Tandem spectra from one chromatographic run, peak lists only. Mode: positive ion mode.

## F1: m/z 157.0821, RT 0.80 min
157.085 (100), 146.966 (19), 140.970 (35), 140.951 (25), 134.089 (33), 116.977 (14), 106.994 (27), 93.064 (14)

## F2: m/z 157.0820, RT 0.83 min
157.080 (100), 155.103 (32), 141.959 (25), 137.102 (30), 130.061 (41), 110.071 (42)

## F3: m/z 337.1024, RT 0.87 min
337.106 (100), 332.291 (3), 261.032 (29), 223.089 (23), 136.934 (25), 120.998 (17)

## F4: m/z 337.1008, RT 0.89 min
337.103 (100), 319.269 (27), 318.277 (29), 304.076 (18), 276.219 (34), 272.967 (33), 260.981 (25), 237.045 (32), 233.775 (18), 223.079 (31), 207.039 (33), 205.102 (22), 154.833 (36)

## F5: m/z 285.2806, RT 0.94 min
285.281 (100), 268.197 (26), 259.985 (30), 256.942 (30), 244.249 (31), 229.216 (22), 221.041 (22), 208.129 (34), 207.025 (20), 205.002 (38), 167.142 (23), 163.152 (19), 149.136 (22), 148.995 (34), 139.114 (29), 135.119 (57), 131.003 (38), 129.092 (35), 128.895 (22), 126.063 (24), 125.094 (31), 103.025 (24)

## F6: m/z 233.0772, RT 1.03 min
233.077 (100), 226.995 (16), 223.887 (15), 216.955 (24), 215.168 (17), 213.135 (16), 213.007 (25), 209.060 (26), 201.077 (16), 199.160 (17), 198.946 (27), 197.008 (19), 191.051 (21), 191.018 (33), 160.985 (33), 158.960 (20), 154.992 (11), 154.103 (36), 152.072 (16), 144.011 (21), 135.052 (18), 115.073 (22)

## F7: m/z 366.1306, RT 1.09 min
347.266 (53), 341.235 (75), 332.987 (84), 330.928 (33), 325.181 (60), 323.089 (44), 309.693 (47), 307.077 (93), 304.333 (14), 300.025 (23), 251.149 (23), 244.952 (60), 244.902 (25), 235.998 (65), 225.119 (100), 215.998 (49), 212.096 (91), 191.877 (70), 183.097 (68), 163.076 (68), 139.003 (89)

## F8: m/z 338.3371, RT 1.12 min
296.187 (63), 295.187 (80), 244.986 (73), 205.125 (57), 181.109 (27), 163.083 (100), 105.995 (94)

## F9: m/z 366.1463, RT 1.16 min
363.940 (46), 351.167 (66), 342.210 (49), 328.005 (44), 307.040 (54), 286.828 (92), 283.333 (39), 280.096 (83), 265.858 (19), 263.036 (75), 243.093 (73), 224.857 (85), 221.082 (100), 209.755 (51)

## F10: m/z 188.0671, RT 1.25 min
188.068 (100), 170.988 (34), 163.116 (51), 147.029 (43), 146.058 (36), 132.123 (6), 118.064 (41), 105.930 (45)

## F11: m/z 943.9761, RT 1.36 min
881.434 (38), 877.055 (46), 858.819 (68), 852.043 (77), 844.622 (66), 810.867 (98), 801.548 (64), 790.475 (48), 760.815 (66), 760.364 (63), 735.544 (88), 732.637 (70), 727.898 (50), 690.172 (46), 687.753 (77), 654.519 (100), 477.983 (45), 439.150 (34), 433.256 (38), 422.036 (54), 353.338 (48), 337.108 (86)

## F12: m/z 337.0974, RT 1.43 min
337.102 (100), 335.221 (7), 313.882 (9), 313.209 (10), 309.024 (12), 302.987 (4), 285.276 (12), 276.123 (11), 268.220 (13), 262.997 (7), 256.167 (11), 245.008 (15), 239.124 (12), 225.104 (5), 209.175 (11), 187.197 (9), 183.854 (7), 170.055 (9), 161.926 (14), 129.827 (12), 118.127 (11), 86.915 (10)

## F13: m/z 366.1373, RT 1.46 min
362.116 (56), 347.080 (65), 328.315 (75), 304.180 (94), 257.101 (94), 239.753 (69), 219.098 (77), 193.884 (46), 152.170 (100)

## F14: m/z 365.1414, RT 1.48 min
363.178 (47), 363.136 (90), 361.355 (22), 341.243 (49), 304.107 (61), 303.088 (59), 295.865 (57), 260.312 (71), 257.143 (90), 253.083 (100), 233.081 (96)

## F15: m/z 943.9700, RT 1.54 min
918.709 (59), 897.740 (41), 832.012 (67), 830.469 (69), 791.940 (69), 576.948 (39), 557.142 (63), 538.725 (100), 462.852 (61), 365.133 (37)

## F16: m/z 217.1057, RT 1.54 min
217.105 (100), 215.127 (12), 215.095 (40), 198.949 (42), 194.952 (22), 173.089 (34), 144.077 (32), 133.010 (46), 95.079 (35)

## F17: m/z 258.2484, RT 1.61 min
243.030 (54), 241.157 (56), 241.024 (44), 233.051 (10), 213.961 (41), 201.184 (52), 195.965 (46), 148.944 (54), 143.102 (73), 127.968 (100), 115.150 (44), 102.037 (68)

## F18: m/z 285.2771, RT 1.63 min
285.277 (100), 263.967 (15), 243.223 (24), 240.237 (23), 215.197 (24), 159.132 (43), 135.040 (12), 132.999 (47), 123.117 (33)

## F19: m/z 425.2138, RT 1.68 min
425.218 (100), 392.940 (25), 383.778 (44), 357.206 (41), 295.190 (27), 291.112 (39), 243.826 (5)

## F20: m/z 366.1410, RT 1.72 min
366.138 (100), 323.235 (29), 309.238 (29), 280.993 (37), 263.084 (30), 250.950 (31), 207.105 (24), 140.866 (46), 139.981 (14)

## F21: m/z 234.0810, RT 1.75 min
234.079 (57), 224.925 (31), 211.931 (67), 208.934 (76), 194.000 (100), 193.167 (76), 167.912 (88), 146.043 (65), 125.057 (55)

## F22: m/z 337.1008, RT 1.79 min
337.102 (100), 335.234 (10), 335.083 (13), 331.225 (9), 325.142 (12), 318.139 (11), 311.075 (11), 307.951 (8), 294.231 (14), 291.139 (15), 273.112 (9), 270.006 (14), 269.091 (8), 267.168 (9), 265.855 (11), 244.759 (15), 219.042 (18), 183.097 (15), 168.878 (14), 157.080 (11), 152.148 (14), 131.998 (11)

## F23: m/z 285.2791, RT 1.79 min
285.279 (100), 283.263 (29), 283.169 (18), 283.129 (24), 283.055 (36), 283.022 (42), 268.259 (41), 265.012 (34), 263.075 (44), 243.229 (26), 202.160 (42), 183.091 (31), 181.157 (26), 175.082 (28), 147.938 (5), 135.119 (43), 117.091 (35)

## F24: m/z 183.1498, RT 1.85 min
183.153 (68), 181.084 (74), 181.074 (48), 169.075 (39), 160.963 (16), 159.969 (100), 158.112 (40), 156.136 (52), 148.001 (63), 143.954 (47), 141.959 (66), 139.041 (41), 125.983 (33), 123.082 (41), 121.068 (49), 105.031 (43), 97.970 (99), 96.952 (16), 95.970 (34), 86.886 (20), 82.990 (12)

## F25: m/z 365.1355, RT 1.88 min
365.135 (100), 363.267 (8), 361.738 (7), 361.182 (5), 359.889 (9), 359.252 (9), 358.125 (4), 339.228 (11), 338.110 (16), 329.872 (4), 314.934 (5), 307.212 (8), 306.242 (7), 295.075 (10), 267.009 (10), 252.903 (7), 251.127 (9), 250.856 (9), 233.194 (10), 233.082 (12), 183.100 (7), 164.079 (10)

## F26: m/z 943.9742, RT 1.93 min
942.146 (42), 929.536 (40), 921.997 (42), 889.703 (10), 868.401 (53), 836.499 (47), 827.451 (100), 807.811 (55), 798.735 (75), 789.860 (35), 708.463 (60), 672.690 (37), 671.240 (42), 664.867 (55), 643.385 (10), 556.890 (60), 506.951 (58), 299.971 (53)

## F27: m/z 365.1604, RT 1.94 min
362.382 (45), 361.768 (33), 343.117 (53), 309.046 (100), 304.024 (68), 298.246 (55), 291.044 (53), 276.772 (68), 255.051 (98), 251.093 (62), 165.054 (60), 90.032 (52)

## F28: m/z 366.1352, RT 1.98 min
366.137 (100), 313.967 (15), 305.215 (44), 269.963 (50), 256.298 (35), 215.109 (32), 183.107 (45), 107.968 (68), 99.913 (54)

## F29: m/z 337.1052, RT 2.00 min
337.107 (100), 335.187 (10), 319.688 (15), 310.026 (8), 295.160 (9), 291.136 (10), 286.737 (9), 279.890 (13), 266.957 (13), 263.001 (9), 257.251 (12), 250.056 (13), 249.059 (10), 233.790 (9), 217.073 (9), 206.974 (9), 206.095 (9), 190.982 (9), 189.075 (11), 165.210 (9), 159.022 (6), 153.033 (16)

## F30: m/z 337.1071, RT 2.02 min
337.105 (100), 335.181 (11), 334.300 (8), 331.217 (19), 323.296 (11), 313.181 (13), 295.010 (10), 282.269 (9), 263.010 (21), 260.965 (19), 260.907 (17), 244.983 (16), 223.016 (19), 153.023 (17), 151.006 (19), 126.945 (15)

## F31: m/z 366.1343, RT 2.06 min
366.139 (100), 362.306 (15), 361.102 (21), 342.255 (56), 341.239 (28), 337.170 (25), 281.347 (39), 266.333 (12), 175.225 (17)

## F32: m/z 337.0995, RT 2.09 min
335.294 (61), 335.221 (96), 334.948 (49), 334.729 (20), 317.393 (76), 296.115 (76), 287.908 (47), 284.051 (100), 267.256 (12), 263.101 (43), 257.254 (90), 244.992 (61), 239.241 (71), 235.082 (100), 225.092 (71), 217.079 (84), 200.023 (69), 145.966 (67), 130.998 (78)

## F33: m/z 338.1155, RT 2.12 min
335.742 (26), 331.228 (66), 303.240 (62), 223.049 (40), 206.204 (100), 116.930 (49)

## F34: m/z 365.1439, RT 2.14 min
363.162 (48), 362.843 (27), 343.979 (75), 323.239 (65), 312.135 (77), 305.239 (38), 300.884 (100), 283.135 (87), 282.182 (87), 243.102 (63), 233.087 (58), 187.044 (85), 167.065 (81)

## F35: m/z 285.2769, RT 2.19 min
285.280 (100), 283.152 (14), 271.148 (8), 268.265 (16), 251.932 (29), 246.068 (11), 243.229 (20), 225.098 (13), 202.191 (28), 197.022 (7), 191.937 (18), 191.128 (11), 191.108 (15), 165.164 (20), 156.136 (6), 141.161 (17), 124.902 (16)

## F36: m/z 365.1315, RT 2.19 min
365.135 (100), 355.087 (12), 319.236 (9), 319.151 (10), 317.854 (17), 317.365 (14), 285.909 (19), 281.985 (17), 259.039 (9), 225.137 (6), 208.020 (13), 193.936 (16), 165.087 (12), 126.909 (11)

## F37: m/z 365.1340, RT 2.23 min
365.133 (100), 363.254 (10), 349.000 (6), 341.217 (7), 329.243 (9), 327.004 (8), 318.075 (13), 313.104 (9), 312.970 (11), 311.949 (7), 301.327 (15), 294.839 (10), 291.027 (8), 284.971 (9), 245.809 (10), 235.882 (6), 227.083 (11), 195.139 (6), 189.845 (7), 180.226 (5)

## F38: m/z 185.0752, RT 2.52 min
169.085 (34), 167.021 (34), 166.096 (28), 165.095 (26), 163.106 (30), 156.146 (33), 153.087 (28), 149.087 (34), 145.949 (23), 145.104 (33), 142.956 (28), 141.953 (100), 126.063 (25), 126.021 (34), 125.940 (23), 118.959 (26), 118.935 (23), 117.065 (37), 113.966 (29), 113.031 (34), 98.937 (26), 97.965 (26)

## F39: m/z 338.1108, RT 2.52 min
338.113 (100), 335.221 (32), 334.165 (32), 320.201 (19), 320.108 (11), 318.359 (41), 313.361 (29), 313.206 (30), 281.982 (32), 281.119 (48), 279.085 (22), 276.954 (43), 258.773 (13), 256.040 (37), 253.074 (55), 169.806 (17), 158.122 (42), 110.975 (42)

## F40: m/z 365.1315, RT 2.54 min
365.135 (100), 363.132 (19), 342.689 (18), 341.268 (12), 339.722 (20), 307.253 (23), 283.166 (14), 249.053 (15), 221.112 (14)

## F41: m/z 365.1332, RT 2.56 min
365.135 (100), 363.253 (9), 363.157 (7), 363.098 (8), 355.699 (5), 348.082 (9), 346.973 (6), 331.866 (9), 327.205 (6), 320.739 (7), 298.992 (5), 297.926 (10), 269.336 (6), 258.312 (7), 258.255 (9), 251.124 (8), 244.108 (8), 243.099 (5), 210.987 (6), 160.988 (8), 127.078 (5), 110.023 (9)

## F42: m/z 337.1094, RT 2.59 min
335.162 (71), 321.310 (73), 313.086 (96), 257.025 (96), 244.983 (27), 225.119 (87), 206.058 (53), 93.095 (100)

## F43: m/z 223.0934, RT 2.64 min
223.090 (100), 221.074 (24), 210.083 (32), 207.143 (31), 205.105 (20), 183.970 (23), 170.962 (29), 166.978 (23), 159.965 (23), 155.076 (21), 141.966 (27), 91.023 (28)

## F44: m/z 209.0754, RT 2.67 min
209.077 (100), 178.284 (4), 175.122 (21), 162.520 (32), 162.005 (25), 118.223 (17), 117.505 (4), 100.162 (4)

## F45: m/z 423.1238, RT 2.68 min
420.851 (16), 402.095 (19), 339.202 (18), 337.101 (15), 331.203 (16), 329.080 (15), 292.089 (36), 291.089 (100), 288.831 (17), 225.102 (17), 223.105 (14), 206.070 (14), 182.080 (15), 181.104 (19), 169.057 (15), 165.061 (19), 148.068 (14), 147.047 (17), 141.050 (16), 139.042 (52), 123.045 (30), 105.073 (17)

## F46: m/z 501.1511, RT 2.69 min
499.432 (41), 499.134 (74), 433.095 (70), 402.123 (100), 331.736 (10), 286.128 (52), 285.176 (66), 282.139 (56), 281.130 (89), 182.056 (85), 177.111 (61)

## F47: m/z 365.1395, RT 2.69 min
365.135 (100), 363.292 (8), 363.216 (12), 363.151 (8), 363.095 (14), 359.240 (12), 302.156 (14), 279.195 (13), 251.061 (9), 215.087 (13), 195.027 (14), 174.990 (12), 172.096 (14)

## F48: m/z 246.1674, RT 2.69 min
246.170 (100), 244.155 (24), 244.130 (24), 243.928 (17), 236.136 (29), 226.175 (35), 212.137 (26), 204.983 (22), 187.099 (44), 135.077 (21), 135.052 (26), 125.987 (33), 109.063 (16), 102.092 (36), 91.026 (5), 78.092 (47)

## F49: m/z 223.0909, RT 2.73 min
221.168 (100), 221.079 (48), 221.058 (49), 211.054 (56), 207.859 (59), 207.140 (64), 207.065 (51), 205.122 (53), 204.928 (63), 204.063 (84), 203.069 (49), 202.013 (54), 183.032 (38), 180.125 (54), 151.942 (43), 149.060 (53), 141.963 (65), 129.073 (70), 118.944 (36), 113.940 (44), 97.968 (60)

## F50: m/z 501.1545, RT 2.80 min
501.154 (100), 499.189 (8), 498.151 (9), 409.081 (9), 392.127 (7), 386.167 (8), 385.147 (7), 376.061 (9), 370.110 (7), 360.267 (7), 344.157 (7), 337.207 (7), 337.079 (9), 323.661 (7), 285.162 (8), 283.163 (6), 221.076 (8), 221.056 (7), 211.051 (7), 207.074 (8), 199.064 (6), 169.054 (7)

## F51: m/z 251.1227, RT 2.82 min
251.125 (100), 249.108 (22), 229.040 (13), 225.108 (17), 211.095 (19), 197.232 (5), 190.125 (17), 135.071 (25), 88.023 (17)

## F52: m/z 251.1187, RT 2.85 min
249.138 (42), 249.107 (73), 239.100 (75), 235.150 (77), 233.787 (75), 231.044 (48), 213.040 (100), 208.026 (62), 193.056 (87), 191.018 (63), 186.148 (75), 183.097 (57), 154.064 (48), 141.069 (50), 135.126 (45), 128.061 (70), 106.074 (87)

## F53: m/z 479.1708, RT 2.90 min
365.134 (33), 364.031 (37), 329.116 (35), 322.141 (31), 311.110 (95), 282.098 (32), 281.100 (83), 265.073 (37), 250.928 (37), 227.088 (100), 209.075 (58), 204.071 (35), 197.075 (75), 194.053 (56), 184.081 (38), 182.059 (38), 179.028 (30), 168.010 (46), 154.065 (38), 146.036 (30), 139.050 (37), 125.064 (35)

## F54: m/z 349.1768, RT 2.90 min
334.813 (27), 331.155 (25), 311.128 (31), 270.827 (21), 266.124 (27), 253.090 (33), 237.131 (25), 233.084 (29), 222.068 (21), 209.079 (31), 193.094 (32), 187.082 (34), 186.082 (31), 185.081 (100), 173.058 (25), 155.066 (38), 154.051 (32), 153.050 (21), 144.070 (47), 139.045 (58), 125.057 (34), 100.138 (27)

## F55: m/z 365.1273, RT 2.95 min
363.166 (100), 363.134 (57), 359.734 (57), 355.380 (90), 335.086 (46), 321.070 (70), 306.155 (41), 305.162 (82), 289.064 (61), 276.126 (66), 234.146 (66), 218.939 (66), 210.118 (62), 203.044 (54), 190.040 (18), 167.071 (69), 160.991 (51), 156.014 (54), 151.099 (52), 79.059 (10)

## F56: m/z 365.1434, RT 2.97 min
363.253 (53), 363.173 (73), 363.113 (55), 363.048 (75), 361.317 (45), 347.102 (65), 345.129 (75), 298.913 (59), 283.166 (100), 281.138 (73), 272.126 (84), 260.961 (67), 251.102 (37), 234.128 (59), 219.133 (27), 213.071 (100), 194.108 (59), 191.095 (59), 159.090 (84), 121.041 (59), 120.052 (45), 107.045 (98)

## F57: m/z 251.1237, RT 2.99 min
251.125 (100), 249.141 (9), 249.116 (14), 249.090 (8), 245.975 (10), 235.244 (7), 235.155 (7), 234.195 (8), 212.998 (9), 211.981 (7), 202.987 (7), 201.007 (8), 183.013 (8), 173.076 (10), 166.081 (10), 151.897 (9), 138.054 (7), 132.831 (7), 115.077 (7), 97.024 (10), 96.023 (7), 84.943 (9)

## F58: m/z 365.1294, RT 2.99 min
365.133 (100), 363.147 (15), 358.885 (13), 345.051 (14), 343.080 (16), 341.007 (15), 328.099 (15), 308.073 (11), 306.914 (16), 303.153 (4), 292.247 (12), 260.042 (11), 257.213 (14), 253.134 (11), 229.193 (7), 208.888 (16), 193.045 (15), 153.080 (13), 131.050 (15)

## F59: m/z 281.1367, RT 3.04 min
281.135 (100), 279.191 (36), 279.123 (33), 265.135 (28), 251.070 (31), 247.234 (36), 225.092 (36), 223.102 (28), 220.139 (33), 215.077 (36), 203.094 (35), 200.000 (26), 194.067 (42), 177.058 (42), 170.881 (49), 161.097 (35), 159.074 (39), 157.127 (28), 125.097 (36), 120.082 (37), 105.073 (54), 103.049 (37)

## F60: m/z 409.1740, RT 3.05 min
407.179 (60), 392.111 (55), 391.217 (48), 390.198 (64), 385.030 (75), 375.285 (82), 365.088 (58), 360.848 (75), 349.186 (67), 333.085 (46), 305.118 (100), 304.051 (72), 279.161 (45), 278.164 (75), 268.086 (55), 261.160 (54), 239.041 (57), 237.070 (46), 218.127 (48), 200.178 (55), 181.061 (66), 123.044 (64)

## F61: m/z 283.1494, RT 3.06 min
283.150 (100), 281.133 (30), 266.145 (16), 265.245 (17), 265.213 (20), 265.141 (21), 260.997 (15), 259.071 (23), 259.021 (18), 249.134 (18), 223.126 (16), 223.054 (15), 217.014 (15), 209.092 (25), 201.007 (17), 176.891 (16), 169.101 (20), 165.092 (15), 157.115 (20), 139.109 (15), 135.075 (18), 115.056 (20)

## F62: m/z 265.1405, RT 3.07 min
265.140 (100), 263.155 (34), 263.130 (42), 249.111 (54), 247.244 (39), 236.081 (40), 225.071 (30), 222.069 (40), 209.121 (40), 207.102 (29), 205.131 (34), 186.905 (44), 171.050 (33), 170.114 (52), 157.065 (33), 154.999 (30), 147.074 (46), 144.061 (33), 141.097 (31), 135.082 (35), 133.070 (37), 116.060 (36)

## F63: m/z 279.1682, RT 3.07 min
277.110 (75), 277.070 (52), 263.088 (48), 259.045 (40), 247.109 (57), 244.027 (64), 243.127 (73), 238.094 (24), 223.066 (54), 221.118 (57), 218.080 (58), 212.229 (19), 173.055 (87), 167.098 (54), 166.171 (30), 166.081 (72), 165.963 (58), 160.857 (76), 149.058 (73), 120.077 (73), 88.056 (100)

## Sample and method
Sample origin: Homo sapiens
MS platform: maXis
Sample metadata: method: electrospray ionization (positive), C18 reverse phase, maXis Impact; extract: ethanol-water (1:1); clinical group: healthy; material: skin swab
Study: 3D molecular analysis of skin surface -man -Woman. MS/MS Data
